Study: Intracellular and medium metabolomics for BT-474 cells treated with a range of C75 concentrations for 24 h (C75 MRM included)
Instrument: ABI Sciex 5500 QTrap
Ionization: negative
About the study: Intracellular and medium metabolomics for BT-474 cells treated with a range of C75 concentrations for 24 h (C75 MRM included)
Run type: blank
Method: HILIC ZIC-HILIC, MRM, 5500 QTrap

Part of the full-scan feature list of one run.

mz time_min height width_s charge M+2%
255.230 1.35 5.5e4 18 - -
269.249 1.37 9.8e3 20 - -
253.217 1.38 1.2e4 13 - -
78.960 1.70 2.5e2 7 - -
78.960 1.83 1.6e2 11 - -
78.960 1.99 2.9e2 6 - -
78.960 2.33 1.6e2 12 - -
78.960 2.59 1.2e2 8 - -
93.035 2.64 2.4e2 7 - -
73.030 2.86 4.8e5 14 - -
88.052 2.89 5.9e4 14 - -
59.014 2.91 6.3e5 120 - -
87.009 2.91 2.0e3 5 - -
78.960 3.16 2.9e2 5 - -
87.009 3.17 6.1e2 6 - -
44.998 3.25 1.4e6 120 - -
78.960 3.35 2.1e2 7 - -
147.045 3.44 7.4e2 3 - -
78.960 3.46 2.5e2 4 - -
78.960 3.60 1.6e2 5 - -
147.045 3.71 8.5e2 7 - -
78.960 3.83 4.7e2 6 - -
78.960 3.88 3.5e2 5 - -
78.960 3.90 2.5e2 4 - -
78.960 3.97 1.6e2 3 - -
147.045 4.05 6.3e2 12 - -
87.009 4.09 2.6e2 5 - -
78.960 4.12 4.1e2 3 - -
78.960 4.16 2.1e2 8 - -
147.045 4.21 8.5e2 7 - -
78.960 4.28 4.9e2 8 - -
78.960 4.38 4.7e2 7 - -
78.960 4.41 2.5e2 5 - -
78.960 4.48 6.4e2 5 - -
78.960 4.56 5.3e2 5 - -
78.960 4.66 3.6e2 4 - -
88.040 4.68 1.3e4 54 - -
408.011 4.80 1.8e2 4 - -
78.960 4.87 1.0e3 3 - -
78.960 4.89 7.2e2 6 - -
78.960 4.97 5.3e2 6 - -
78.960 5.13 4.3e2 6 - -
78.960 5.17 5.9e2 4 - -
78.960 5.19 8.8e2 3 - -
78.960 5.29 5.5e2 7 - -
78.960 5.40 4.8e2 7 - -
87.009 5.41 2.1e3 209 - -
79.957 5.53 1.6e3 5 - -
78.960 5.53 5.0e2 9 - -
78.960 5.60 5.6e2 10 - -
78.960 5.63 8.9e2 7 - -
78.960 5.67 7.7e2 2 - -
78.960 5.71 1.2e3 3 - -
78.960 5.79 6.4e2 12 - -
78.960 5.80 9.4e2 3 - -
78.960 5.86 5.0e2 4 - -
78.960 5.90 6.1e2 3 - -
128.035 6.05 1.1e3 6 - -
102.056 6.07 5.2e3 5 - -
78.960 6.07 4.0e2 13 - -
408.011 6.11 2.9e2 6 - -
78.960 6.18 4.0e2 8 - -
128.035 6.19 1.2e3 9 - -
88.040 6.21 4.9e3 4 - -
88.040 6.26 7.5e3 5 - -
88.040 6.35 6.6e3 2 - -
78.960 6.39 8.0e2 6 - -
88.040 6.40 6.1e3 5 - -
79.957 6.40 1.6e3 7 - -
128.035 6.43 1.2e3 4 - -
88.040 6.44 8.9e3 2 - -
120.012 6.50 3.0e4 63 - -
88.040 6.54 5.6e3 7 - -
79.957 6.58 1.0e3 8 - -
78.960 6.60 5.8e2 3 - -
78.960 6.67 3.0e2 8 - -
88.040 6.71 5.2e3 5 - -
99.009 6.74 1.5e4 67 - -
73.033 6.78 1.6e4 88 - -
88.040 6.78 8.5e3 5 - -
88.040 6.82 5.4e3 4 - -
128.035 6.82 1.1e3 9 - -
79.957 6.82 1.0e3 4 - -
78.960 6.82 3.8e2 13 - -
74.007 6.88 4.4e2 4 - -
120.012 6.90 2.9e4 31 - -
88.040 6.91 5.4e3 4 - -
120.012 6.93 1.9e3 4 - -
79.957 6.94 1.0e3 8 - -
88.040 7.00 3.7e3 3 - -
88.040 7.03 7.9e3 16 - -
128.035 7.03 7.6e2 6 - -
88.040 7.10 5.5e3 6 - -
102.056 7.10 4.2e3 4 - -
71.014 7.12 2.3e4 38 - -
115.004 7.14 6.1e4 22 - -
79.957 7.17 1.2e3 7 - -
78.960 7.17 6.0e2 4 - -
88.040 7.27 5.1e3 7 - -
71.014 7.30 1.4e4 42 - -
78.960 7.38 7.0e2 7 - -
79.957 7.45 1.2e3 4 - -
88.040 7.52 6.8e3 63 - -
120.012 7.80 1.0e3 8 - -
111.009 8.10 5.4e4 175 - -
173.009 8.18 7.8e3 164 - -
131.083 12.58 5.1e4 22 - -
156.078 12.60 3.5e3 22 - -
